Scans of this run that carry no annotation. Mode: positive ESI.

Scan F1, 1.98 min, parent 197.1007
Ion m/z	relative abundance
70.013	32
72.029	11
98.015	17
98.931	11
100.031	12
110.029	5
111.984	5
116.945	6
120.040	5
124.073	31
132.921	15
134.960	5
141.102	12
142.918	6
150.934	21
152.072	5
153.032	17
154.040	100
155.044	11
169.102	26
180.073	4
197.101	40

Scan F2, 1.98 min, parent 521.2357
Ion m/z	relative abundance
70.014	2
107.006	2
136.039	12
137.042	1
147.009	1
155.048	5
233.105	3
244.144	1
261.103	100
262.107	17
263.110	2
341.206	2

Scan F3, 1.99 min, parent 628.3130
Ion m/z	relative abundance
70.013	3
84.033	2
104.010	17
129.064	8
130.048	3
141.067	2
147.078	16
169.066	2
226.131	14
227.132	2
238.096	5
244.144	100
245.147	13
286.104	3
314.102	37
315.105	6
315.187	13
316.101	2
316.190	3
357.147	3
385.144	6
628.313	84

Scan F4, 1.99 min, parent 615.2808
Ion m/z	relative abundance
70.013	4
129.064	11
150.024	10
181.068	4
195.085	2
209.066	7
222.099	6
240.112	15
247.090	100
248.093	13
249.088	5
286.121	4
323.158	3
335.077	4
351.154	11
358.131	4
369.166	19
370.169	4
376.143	3
377.091	4
466.223	4
615.281	28

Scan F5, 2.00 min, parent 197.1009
Ion m/z	relative abundance
70.013	28
72.029	9
90.901	4
98.016	16
98.931	8
100.031	10
111.985	4
116.944	4
120.040	4
124.073	33
126.039	5
132.921	10
141.102	12
150.934	15
152.074	4
153.032	14
154.040	100
155.044	11
169.102	29
170.106	3
180.072	4
197.101	41

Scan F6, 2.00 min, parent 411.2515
Ion m/z	relative abundance
70.013	9
72.029	5
86.049	1
110.029	9
116.030	16
120.040	6
129.064	1
136.039	2
156.043	8
169.102	2
171.118	10
183.120	4
197.100	2
199.118	2
213.098	100
214.101	11
231.090	2
244.107	1
261.103	2
280.079	2
316.172	1
335.077	3

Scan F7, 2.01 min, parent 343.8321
Ion m/z	relative abundance
70.014	27
84.033	31
86.049	74
110.029	100
120.041	21
129.064	45
130.047	18
136.038	8
147.077	24
157.064	8
175.075	8
199.154	39
200.113	18
217.108	17
226.132	8
233.125	8
240.105	17
244.144	58
245.145	8
266.142	16
288.134	13
341.168	17

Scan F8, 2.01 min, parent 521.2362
Ion m/z	relative abundance
70.013	2
107.007	2
136.039	12
137.042	1
154.039	1
155.048	5
233.105	4
244.145	1
261.103	100
262.107	18
263.110	2
341.206	2

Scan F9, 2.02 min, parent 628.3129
Ion m/z	relative abundance
70.014	3
84.032	2
104.009	15
129.064	8
130.048	3
141.066	2
147.078	13
169.066	2
226.131	13
227.135	2
238.097	5
244.144	100
245.147	13
286.104	3
314.102	36
315.105	6
315.187	12
316.190	2
357.147	2
385.144	7
446.236	2
628.313	84

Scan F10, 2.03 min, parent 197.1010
Ion m/z	relative abundance
70.013	30
72.030	10
98.015	19
98.931	4
100.031	11
111.985	4
124.073	36
126.040	4
127.047	3
132.921	5
137.034	5
141.102	14
150.934	6
152.072	4
153.032	15
154.040	100
155.044	8
157.998	2
169.102	28
170.105	3
180.073	4
197.101	42

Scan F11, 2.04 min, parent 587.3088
Ion m/z	relative abundance
70.013	5
84.033	8
86.049	4
120.041	9
129.064	11
199.081	2
217.094	100
218.097	12
231.075	2
244.106	4
261.103	3
329.136	13
360.675	3
422.705	4
465.251	7
465.753	4
471.234	4
479.250	3
479.750	2
486.226	5
527.777	3
587.309	28

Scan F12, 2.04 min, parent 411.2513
Ion m/z	relative abundance
70.013	11
72.029	4
110.029	5
116.030	15
120.041	3
129.064	3
136.039	2
156.043	4
169.101	1
171.118	10
172.122	1
183.120	3
197.101	3
199.116	2
211.118	2
213.098	100
214.101	12
215.103	1
244.108	2
313.093	1
316.172	1
331.104	2

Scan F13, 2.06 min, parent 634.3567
Ion m/z	relative abundance
129.064	15
130.012	1
136.039	3
147.041	13
197.101	2
227.079	4
227.115	1
244.108	100
245.111	13
246.113	1
256.145	11
257.148	2
275.121	1
292.149	15
293.152	3
343.185	10
344.188	2
353.206	2
373.213	4
391.225	18
392.228	4
634.357	15

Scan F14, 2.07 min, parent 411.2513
Ion m/z	relative abundance
70.013	12
72.029	5
84.033	1
110.029	4
116.030	16
117.033	1
129.065	4
136.039	4
147.041	2
156.043	2
169.103	1
171.118	12
172.122	1
183.120	2
197.101	4
199.117	2
213.098	100
214.101	12
215.105	1
244.108	4
331.103	2
391.225	1

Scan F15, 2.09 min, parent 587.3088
Ion m/z	relative abundance
70.013	4
84.033	7
86.049	3
120.041	3
129.064	11
199.081	3
217.094	100
218.097	10
243.085	2
244.108	4
329.134	5
360.676	2
371.192	3
422.704	4
465.251	7
465.752	4
471.236	3
479.249	4
486.224	6
513.779	2
527.776	2
587.310	29

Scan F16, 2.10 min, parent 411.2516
Ion m/z	relative abundance
70.013	11
72.030	4
84.032	2
110.029	3
116.030	17
117.033	1
129.064	4
136.039	5
147.041	1
169.102	2
171.118	11
172.121	1
183.120	2
197.101	4
199.117	2
213.098	100
214.101	10
227.079	1
244.108	4
292.148	1
331.104	1
391.223	1

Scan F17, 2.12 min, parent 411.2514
Ion m/z	relative abundance
70.013	11
72.030	4
110.029	2
116.030	17
129.064	3
136.038	4
147.041	1
169.102	1
171.118	11
172.121	1
183.119	1
197.101	3
199.117	2
213.098	100
214.101	12
215.104	1
227.080	1
244.107	2

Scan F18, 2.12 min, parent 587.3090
Ion m/z	relative abundance
70.014	4
84.033	7
86.048	4
120.041	4
129.064	12
199.080	3
203.076	3
217.094	100
218.096	11
226.096	3
244.107	5
329.136	3
371.193	3
422.704	3
465.252	7
465.754	4
471.233	3
479.249	3
486.225	5
513.780	3
527.778	2
587.310	28

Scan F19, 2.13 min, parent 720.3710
Ion m/z	relative abundance
110.029	11
129.064	9
156.043	6
217.094	6
235.096	12
251.129	4
253.109	27
254.112	4
331.147	10
355.150	5
440.242	6
450.228	14
451.231	4
468.240	10
492.215	5
577.309	30
578.311	9
605.304	48
606.308	18
623.316	12
624.318	4
720.371	100

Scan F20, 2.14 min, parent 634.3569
Ion m/z	relative abundance
70.013	1
129.064	15
130.012	2
136.039	3
147.042	12
197.101	2
227.079	4
227.116	1
244.107	100
245.111	12
246.113	1
256.145	11
257.147	2
292.148	16
293.152	3
343.185	10
344.187	2
373.213	4
374.205	1
391.224	18
392.228	4
634.357	16

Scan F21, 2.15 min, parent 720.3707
Ion m/z	relative abundance
110.029	15
129.064	13
156.043	5
217.093	7
226.095	11
235.096	14
253.108	27
292.148	6
331.148	40
332.150	6
355.149	5
391.224	7
430.220	5
440.243	6
450.228	14
468.239	12
577.308	33
578.310	10
605.305	51
606.307	17
623.316	12
720.371	100

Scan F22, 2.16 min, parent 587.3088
Ion m/z	relative abundance
70.013	6
84.033	7
86.049	6
110.029	4
129.064	12
203.076	19
217.093	100
218.096	11
244.107	6
261.104	5
332.132	8
371.192	3
373.162	3
422.706	4
458.237	7
458.738	4
465.253	7
465.753	4
471.235	5
472.235	4
486.227	5
587.309	28

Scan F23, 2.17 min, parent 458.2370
Ion m/z	relative abundance
70.013	22
84.033	22
86.049	30
110.029	17
116.030	32
129.064	49
131.080	13
136.039	10
197.101	28
203.076	100
204.079	10
229.131	13
239.128	11
240.112	19
242.128	17
244.107	13
261.103	66
262.106	11
289.142	12
360.677	73
361.178	29
373.162	14

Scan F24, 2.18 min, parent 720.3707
Ion m/z	relative abundance
110.029	23
129.064	13
185.063	11
223.131	21
235.070	11
235.096	12
251.129	17
253.108	28
331.148	34
332.132	61
424.709	16
450.227	13
468.238	15
577.307	30
578.310	11
591.293	72
591.796	44
592.298	14
605.305	53
606.307	17
623.316	13
720.371	100

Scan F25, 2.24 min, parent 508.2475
Ion m/z	relative abundance
86.049	9
110.029	100
111.032	6
138.029	3
156.044	6
166.029	4
181.077	4
209.078	10
223.131	3
227.090	61
228.093	7
251.129	2
254.129	4
340.185	2
373.188	3
391.199	35
392.202	8
419.196	22
420.198	5
437.208	5
490.237	4
508.248	55

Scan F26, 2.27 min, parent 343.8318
Ion m/z	relative abundance
70.013	27
84.033	33
86.049	9
110.029	100
111.032	6
120.041	19
129.064	36
130.048	15
147.077	24
155.061	8
175.074	7
184.080	7
217.108	18
226.131	8
240.105	15
244.144	51
245.147	7
248.128	7
266.142	15
274.134	10
288.134	13
341.168	17

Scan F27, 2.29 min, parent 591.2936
Ion m/z	relative abundance
70.013	8
110.029	25
157.064	12
185.063	23
223.131	38
235.069	23
251.129	24
314.120	6
332.132	100
333.134	16
361.186	11
376.181	11
379.199	9
411.720	13
412.220	6
424.710	27
425.211	13
425.717	9
460.249	7
474.246	9
582.287	7
591.294	71

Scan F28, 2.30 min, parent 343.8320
Ion m/z	relative abundance
70.013	27
84.033	28
86.049	9
110.029	100
111.032	6
120.041	17
129.064	35
130.048	16
147.078	22
155.061	8
184.079	7
217.108	18
226.103	6
226.131	8
240.106	17
244.144	50
245.146	6
248.129	7
266.142	16
274.135	8
288.134	13
341.169	13

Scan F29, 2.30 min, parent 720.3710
Ion m/z	relative abundance
110.029	13
129.064	10
156.043	7
235.096	13
244.106	5
251.129	5
253.108	26
331.147	11
332.134	4
355.150	8
428.206	13
440.242	8
450.228	11
468.239	14
492.214	5
577.308	30
578.312	10
605.304	58
606.306	16
623.315	12
624.316	6
720.370	100

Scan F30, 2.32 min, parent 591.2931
Ion m/z	relative abundance
70.013	9
110.029	27
129.064	8
157.064	12
185.063	24
217.093	7
223.131	40
235.070	25
251.129	27
314.119	7
332.131	100
333.135	17
361.186	12
376.180	11
379.198	10
411.719	12
424.710	25
425.211	12
425.715	10
460.248	7
474.246	8
591.294	67

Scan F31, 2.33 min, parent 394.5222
Ion m/z	relative abundance
70.013	28
83.996	31
84.033	27
86.049	17
102.011	23
110.029	100
129.064	39
130.012	45
136.039	11
148.025	45
178.104	24
187.079	9
217.092	9
223.131	92
224.135	12
235.070	10
239.127	9
240.112	17
251.129	44
361.187	33
376.181	24
379.198	14

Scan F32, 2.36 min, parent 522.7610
Ion m/z	relative abundance
70.014	19
84.033	15
86.049	42
129.064	26
131.080	21
148.026	33
157.064	19
185.063	29
235.069	46
239.128	11
240.112	19
242.128	28
244.108	10
244.144	23
314.119	12
332.131	100
333.135	18
341.205	66
373.160	20
444.239	14
472.234	28
484.199	11

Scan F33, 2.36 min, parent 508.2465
Ion m/z	relative abundance
86.049	10
110.029	100
111.032	6
120.040	4
129.064	5
136.039	5
138.029	4
156.043	6
166.029	4
181.077	4
209.077	10
223.131	3
227.090	55
228.093	7
254.129	3
391.199	28
392.202	6
419.196	18
420.198	5
437.205	7
490.236	3
508.247	45

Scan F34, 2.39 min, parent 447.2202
Ion m/z	relative abundance
70.013	20
86.049	16
104.009	40
110.029	6
129.064	8
136.039	7
181.068	13
183.120	100
184.124	11
201.079	27
211.119	40
212.121	5
219.109	14
229.077	22
230.116	8
253.097	7
298.160	4
316.172	41
317.174	6
342.171	21
343.175	4
447.221	10

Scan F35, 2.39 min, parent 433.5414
Ion m/z	relative abundance
70.013	44
86.049	25
101.027	31
110.029	37
129.064	20
183.120	23
187.115	22
217.093	70
221.079	31
266.105	20
278.124	21
285.084	42
296.144	20
310.127	52
314.155	21
324.126	21
349.149	20
363.167	28
374.162	24
388.160	100
388.661	43
413.151	46

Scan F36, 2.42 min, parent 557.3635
Ion m/z	relative abundance
84.033	13
86.049	11
116.030	15
129.064	70
185.135	14
212.113	11
213.134	11
217.094	16
229.132	13
230.127	94
231.130	11
256.145	30
270.162	11
311.192	30
329.204	100
330.207	18
341.241	15
369.238	41
414.299	17
442.296	65
443.299	16
557.364	22

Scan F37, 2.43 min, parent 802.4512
Ion m/z	relative abundance
84.033	4
129.064	2
147.041	4
181.104	3
183.120	3
233.105	4
244.107	90
245.110	11
261.103	7
281.180	3
299.191	11
396.252	4
407.184	7
460.250	2
462.265	2
504.241	39
505.245	11
531.326	6
559.322	22
560.325	7
603.315	5
802.451	100

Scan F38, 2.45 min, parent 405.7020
Ion m/z	relative abundance
70.013	6
84.033	5
86.049	5
91.008	6
110.029	4
119.009	10
120.041	11
129.064	18
130.012	9
136.039	100
137.042	9
147.009	11
147.041	18
181.068	12
227.079	9
233.142	4
239.128	8
240.112	8
244.107	51
245.109	10
387.192	5
391.188	6

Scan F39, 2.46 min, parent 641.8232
Ion m/z	relative abundance
217.093	36
218.097	4
235.096	7
266.105	4
269.087	18
314.156	100
315.159	17
363.166	11
380.161	18
380.663	8
391.161	4
397.156	16
398.158	3
428.690	5
471.237	5
471.738	3
485.236	12
485.737	7
533.765	5
573.313	9
631.277	5
641.824	19

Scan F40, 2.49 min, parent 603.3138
Ion m/z	relative abundance
70.014	4
130.012	2
136.039	9
147.042	14
169.102	13
170.106	1
197.101	20
198.104	3
217.094	1
227.079	4
233.106	6
244.108	100
245.111	13
261.104	6
342.169	2
360.181	5
407.184	10
408.187	2
457.238	2
504.242	6
505.245	2
603.314	21

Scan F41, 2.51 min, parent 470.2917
Ion m/z	relative abundance
70.013	33
86.049	24
127.048	25
129.064	14
130.012	16
147.041	60
155.048	66
169.102	95
181.068	11
183.120	100
184.123	13
197.101	36
211.119	66
226.131	25
254.129	21
260.140	29
268.146	17
302.155	37
339.226	17
357.201	45
359.181	16
470.292	21

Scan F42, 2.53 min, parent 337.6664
Ion m/z	relative abundance
70.013	35
72.029	16
84.033	8
110.029	40
120.041	11
129.064	13
130.012	26
130.048	7
136.039	23
143.082	71
147.042	55
147.078	14
171.082	10
217.108	8
227.079	22
233.106	48
234.109	6
244.107	100
244.144	24
245.110	14
261.104	16
266.141	7

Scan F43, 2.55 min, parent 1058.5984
Ion m/z	relative abundance
215.114	1
233.105	4
244.107	91
245.111	11
246.113	1
261.103	7
262.106	1
268.146	6
385.234	1
403.225	3
407.184	3
431.222	6
432.225	1
504.242	100
505.245	27
506.247	5
528.279	1
630.326	1
631.325	2
674.354	85
675.357	32
676.360	7

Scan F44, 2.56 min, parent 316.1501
Ion m/z	relative abundance
70.013	14
104.010	4
112.045	7
115.045	2
129.064	3
140.046	2
141.067	3
157.075	4
183.095	10
185.064	2
195.049	4
200.124	18
201.126	2
212.077	2
213.062	12
227.090	8
229.131	8
255.088	9
272.116	100
273.119	13
274.121	2
298.135	2

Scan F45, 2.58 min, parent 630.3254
Ion m/z	relative abundance
70.013	3
129.064	7
147.041	15
222.099	3
227.083	7
229.131	8
240.112	8
244.107	100
245.110	15
255.088	6
272.116	6
337.173	3
359.196	3
369.181	7
375.169	2
387.192	8
391.188	10
415.211	5
484.250	4
518.235	5
614.297	6
630.325	28

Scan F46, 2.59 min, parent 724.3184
Ion m/z	relative abundance
120.041	12
157.064	12
167.049	12
185.063	30
215.114	10
217.057	34
235.086	14
244.108	11
253.098	22
288.102	25
314.136	17
331.147	11
332.146	14
340.137	9
428.206	57
429.210	13
437.196	100
438.199	24
508.237	20
601.263	9
619.272	9
724.317	18

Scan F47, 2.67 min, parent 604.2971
Ion m/z	relative abundance
70.013	36
86.049	22
116.029	21
129.063	32
136.039	72
169.102	56
183.120	22
197.101	68
217.094	42
226.094	25
227.079	74
229.131	30
233.105	73
244.107	29
245.092	47
261.103	100
326.156	89
360.180	42
441.227	31
489.230	71
490.233	20
604.298	55

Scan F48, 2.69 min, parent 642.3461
Ion m/z	relative abundance
70.013	9
115.045	12
118.045	6
143.082	7
198.096	22
226.095	90
227.098	11
229.095	6
256.124	6
258.088	8
284.121	5
314.155	5
355.149	41
356.150	8
357.164	14
358.154	5
375.176	10
454.223	5
455.208	16
472.235	100
473.237	25
525.263	5

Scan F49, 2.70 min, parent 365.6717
Ion m/z	relative abundance
70.013	34
72.029	30
86.049	43
104.010	27
110.029	45
116.029	25
120.040	100
127.048	29
129.064	74
147.077	30
164.086	27
166.054	26
167.050	65
171.118	69
175.059	30
217.109	36
244.143	85
251.119	36
253.107	67
265.135	32
272.116	28
315.162	25

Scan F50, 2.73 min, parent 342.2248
Ion m/z	relative abundance
70.013	27
72.030	1
86.049	28
87.052	1
98.016	2
110.029	1
132.064	2
183.120	11
184.123	1
185.136	2
199.154	4
211.118	3
229.131	100
230.134	11
231.143	2

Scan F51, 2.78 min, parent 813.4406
Ion m/z	relative abundance
183.120	19
187.043	7
211.118	29
217.093	43
229.131	12
244.107	19
286.122	11
294.164	18
312.177	91
313.180	15
318.151	43
383.183	14
440.244	7
496.272	13
498.252	9
510.288	7
528.300	100
529.303	29
579.313	8
597.324	59
598.327	21
813.441	28

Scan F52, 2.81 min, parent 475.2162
Ion m/z	relative abundance
70.013	14
86.049	2
104.010	4
120.040	1
126.016	2
129.063	1
136.038	1
153.032	4
154.016	1
159.026	4
171.045	33
172.049	3
178.104	2
183.120	6
211.119	1
219.055	21
220.058	2
229.131	100
230.134	13
231.137	1
247.053	2
247.089	4

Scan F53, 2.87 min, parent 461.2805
Ion m/z	relative abundance
70.013	54
86.049	27
104.010	20
110.029	72
120.041	24
129.064	21
136.039	15
157.064	21
169.102	34
178.104	19
183.120	61
197.102	17
211.118	27
217.109	14
223.131	44
229.131	72
251.129	26
263.119	100
264.122	18
328.210	13
360.181	57
361.182	17

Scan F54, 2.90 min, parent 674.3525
Ion m/z	relative abundance
70.013	20
120.041	27
129.064	11
183.120	15
203.075	14
211.118	19
217.108	65
226.095	41
229.131	14
230.090	49
244.108	14
245.106	52
251.129	13
323.157	11
326.193	14
340.137	13
430.223	45
474.229	11
527.279	100
528.282	27
576.349	13
674.353	65

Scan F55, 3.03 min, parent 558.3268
Ion m/z	relative abundance
70.013	7
72.030	1
98.015	2
120.041	1
126.016	5
166.055	2
167.086	2
171.118	8
195.085	5
197.101	1
199.117	5
213.098	1
229.131	3
230.134	1
263.119	95
264.122	15
265.126	2
327.197	1
360.180	100
361.183	22
362.186	3

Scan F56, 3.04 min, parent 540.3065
Ion m/z	relative abundance
70.013	9
86.049	9
141.066	6
155.085	13
183.084	10
183.120	9
195.085	4
200.112	73
201.115	7
211.119	11
215.114	100
216.117	11
228.111	14
230.091	4
308.181	13
312.177	5
316.172	8
391.225	7
409.235	11
426.265	5
519.291	4
537.300	13

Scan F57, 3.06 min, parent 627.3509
Ion m/z	relative abundance
70.013	6
127.048	4
155.048	22
183.120	3
217.109	21
218.112	3
229.131	74
230.135	10
245.107	18
252.114	4
270.127	4
286.159	38
287.162	6
337.210	6
365.207	4
383.219	100
384.222	23
385.224	3
399.193	5
530.295	11
531.298	4
627.351	19

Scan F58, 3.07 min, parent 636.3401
Ion m/z	relative abundance
70.013	7
86.049	3
116.030	11
120.041	13
136.039	8
211.119	3
233.105	100
233.142	16
234.108	15
234.145	3
261.103	73
261.140	14
262.106	12
262.143	3
279.116	22
280.119	4
358.201	8
376.176	40
377.179	9
489.266	2
493.276	2
521.272	2

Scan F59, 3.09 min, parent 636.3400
Ion m/z	relative abundance
70.013	8
86.049	3
116.030	11
120.041	16
136.039	9
183.120	2
211.119	4
229.132	3
233.106	100
233.142	16
234.109	15
234.145	4
261.103	74
261.140	16
262.107	13
262.143	3
279.116	22
280.119	3
358.201	7
376.176	41
377.180	10
489.266	2

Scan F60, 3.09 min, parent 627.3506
Ion m/z	relative abundance
70.013	7
120.041	4
127.048	5
155.048	22
183.119	4
217.109	23
218.112	4
229.131	81
230.135	11
245.107	19
252.114	5
270.126	5
286.159	39
287.162	6
337.210	7
365.207	4
383.219	100
384.222	22
399.194	6
527.798	3
530.294	10
627.351	19

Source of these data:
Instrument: impact HD
Study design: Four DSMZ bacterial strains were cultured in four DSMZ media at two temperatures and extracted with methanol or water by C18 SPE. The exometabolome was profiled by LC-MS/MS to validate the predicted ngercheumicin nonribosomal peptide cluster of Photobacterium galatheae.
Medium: DSMZ medium 535
Run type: medium control
Setting: growth temperature 28 C
Extract: methanol
Title: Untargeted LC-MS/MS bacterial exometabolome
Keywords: Natural products
Accession: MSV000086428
